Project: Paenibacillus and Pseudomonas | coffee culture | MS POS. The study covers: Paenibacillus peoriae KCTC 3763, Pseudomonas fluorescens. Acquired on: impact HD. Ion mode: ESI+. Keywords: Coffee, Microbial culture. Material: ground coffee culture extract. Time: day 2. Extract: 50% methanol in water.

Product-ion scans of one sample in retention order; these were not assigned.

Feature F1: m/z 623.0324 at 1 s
mz: 623.032 540.002 558.014 477.982 475.987 393.959 455.979 415.962 541.005 413.968
relative abundance: 10000 8473 2851 2843 1755 1643 1189 1110 925 803

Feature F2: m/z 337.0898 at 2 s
mz: 195.058 138.028 98.928 101.904 116.943 196.062 144.977 274.948 337.091 119.921
relative abundance: 10000 3081 1022 946 916 724 671 648 648 641

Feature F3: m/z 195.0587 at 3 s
mz: 138.028 195.059 110.028 123.002 83.011 139.031 108.996 150.933 132.919
relative abundance: 10000 3013 2520 1400 673 548 413 247 235

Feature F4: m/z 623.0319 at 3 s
mz: 623.032 540.002 477.984 558.014 475.987 455.979 393.960 415.962 413.967 541.004
relative abundance: 10000 8768 3003 2912 1662 1582 1319 1277 1184 838

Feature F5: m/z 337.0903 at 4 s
mz: 195.059 98.929 256.943 292.964 196.059 138.027 252.950 101.905 134.960 241.050
relative abundance: 10000 1595 1373 1229 942 934 784 726 719 640

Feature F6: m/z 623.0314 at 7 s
mz: 623.032 540.003 477.983 558.015 475.987 393.960 455.979 415.963 413.965 541.004
relative abundance: 10000 8180 3251 3033 1841 1521 1482 1152 929 722

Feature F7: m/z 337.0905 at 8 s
mz: 195.059 138.029 274.954 337.088 101.903 292.966 212.982 98.928 196.064 233.007
relative abundance: 10000 2074 1364 1331 1092 1066 892 878 750 723

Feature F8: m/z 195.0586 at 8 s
mz: 138.028 195.059 110.028 123.002 83.011 139.031 108.996 132.919 150.933
relative abundance: 10000 2927 2334 1454 637 541 341 278 218

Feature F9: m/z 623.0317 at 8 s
mz: 623.032 540.003 477.983 558.014 475.987 393.960 455.980 415.962 413.968 541.006
relative abundance: 10000 8057 3182 3013 1732 1313 1119 1101 1095 863

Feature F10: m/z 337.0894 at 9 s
mz: 195.059 292.970 138.031 196.060 274.953 98.928 234.938 116.943 253.061 190.999
relative abundance: 10000 1332 1310 1272 1243 1025 764 688 644 599

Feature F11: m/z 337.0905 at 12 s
mz: 313.083 295.071 195.058 271.069 277.060 253.055 297.071 314.086 296.071 138.029
relative abundance: 10000 9863 7236 4065 3806 3220 1849 1815 1732 1534

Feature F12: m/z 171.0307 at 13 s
mz: 149.046 136.012 137.019 165.043 108.012 124.009 111.011 99.979 154.026 117.003
relative abundance: 10000 9561 4790 4255 4067 3589 3354 3206 3206 3047

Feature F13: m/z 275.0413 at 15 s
mz: 175.979 131.982 187.015 138.017 144.997 169.001 118.975 100.964 189.028 142.982
relative abundance: 10000 6709 5029 3796 2888 2515 2437 2041 1685 1495

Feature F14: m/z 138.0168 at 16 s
mz: 138.017 94.018 92.002 93.010 110.017 95.998 77.983 107.031 78.992 120.040
relative abundance: 10000 4502 3955 1519 1442 1043 936 776 562 516

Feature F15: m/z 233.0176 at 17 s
mz: 94.018 136.900 144.997 118.978 126.984 100.964 163.009 95.021 104.063 146.994
relative abundance: 10000 1667 1602 1354 1205 1188 1057 784 780 731

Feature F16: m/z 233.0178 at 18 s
mz: 94.018 124.034 118.977 138.016 136.902 100.962 104.060 144.997 136.991 98.931
relative abundance: 10000 6514 3701 2766 2065 1937 1786 1738 1619 1571

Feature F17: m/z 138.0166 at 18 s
mz: 138.017 94.018 92.002 110.017 93.008 95.999 77.983 107.028 125.007 118.995
relative abundance: 10000 7070 4919 2419 1238 1238 1185 1175 1081 1057

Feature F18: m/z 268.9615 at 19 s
mz: 211.081 138.017 141.028 165.067 183.080 210.100 104.063 138.052 212.085 86.012
relative abundance: 10000 7759 2140 1699 1508 778 709 704 663 652

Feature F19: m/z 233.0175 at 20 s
mz: 124.035 110.024 118.976 144.998 100.963 126.984 136.991 95.997 163.013 191.047
relative abundance: 10000 3726 1819 1736 1021 917 917 908 797 763

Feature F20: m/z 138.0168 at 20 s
mz: 138.017 94.018 92.003 118.994 110.016 95.998 136.026 93.010 111.997 108.000
relative abundance: 10000 6284 4072 3801 1869 1449 1411 1294 1121 914

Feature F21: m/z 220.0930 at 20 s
mz: 220.093 160.027 148.025 136.023 202.080 176.061 118.978 118.993 186.046 110.017
relative abundance: 10000 9214 7798 3171 2388 1418 1053 1040 938 829

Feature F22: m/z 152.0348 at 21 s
mz: 109.008 152.035 110.016 92.002 106.021 107.028 122.019 125.007 134.021 150.056
relative abundance: 10000 9395 3862 2832 2771 2717 2546 2479 2157 1648

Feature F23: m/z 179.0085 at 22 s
mz: 107.028 136.037 120.040 134.021 162.027 95.997 122.019 156.999 121.046 118.977
relative abundance: 10000 8013 4656 3867 3059 2922 2561 2494 2361 2217

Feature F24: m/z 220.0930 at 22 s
mz: 220.094 148.025 160.028 136.023 202.080 98.930 118.993 176.068 110.016 100.963
relative abundance: 10000 9829 7412 3713 2313 1746 1215 1144 871 832

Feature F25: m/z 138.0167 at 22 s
mz: 138.017 110.017 94.018 92.002 93.009 111.997 118.994 136.031 95.998 93.981
relative abundance: 10000 6553 5796 5562 4312 3145 3054 2166 1545 1436

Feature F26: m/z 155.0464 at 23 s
mz: 155.047 70.012 136.038 109.008 138.090 127.047 110.053 82.016 110.014 108.001
relative abundance: 10000 8730 6343 5293 5278 4905 4268 4158 3982 2678

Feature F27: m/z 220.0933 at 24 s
mz: 160.028 148.026 220.093 110.016 136.023 202.081 98.930 176.073 107.029 134.022
relative abundance: 10000 9756 8516 4355 3711 3030 2629 2422 1708 1660

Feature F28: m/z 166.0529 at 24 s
mz: 166.054 107.028 108.001 120.039 123.027 122.019 151.027 109.008 121.046 106.020
relative abundance: 10000 9614 9199 8506 7520 7217 4585 3313 3259 2905

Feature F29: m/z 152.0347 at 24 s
mz: 150.055 109.008 152.035 108.000 122.018 123.026 79.999 106.021 134.021 120.038
relative abundance: 10000 7793 4758 4443 2793 2335 1455 1390 1377 1283

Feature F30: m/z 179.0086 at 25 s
mz: 136.038 151.026 120.039 107.029 134.022 93.010 132.041 164.037 92.002 135.027
relative abundance: 10000 5195 5186 4880 4600 3376 3342 3186 2869 2383
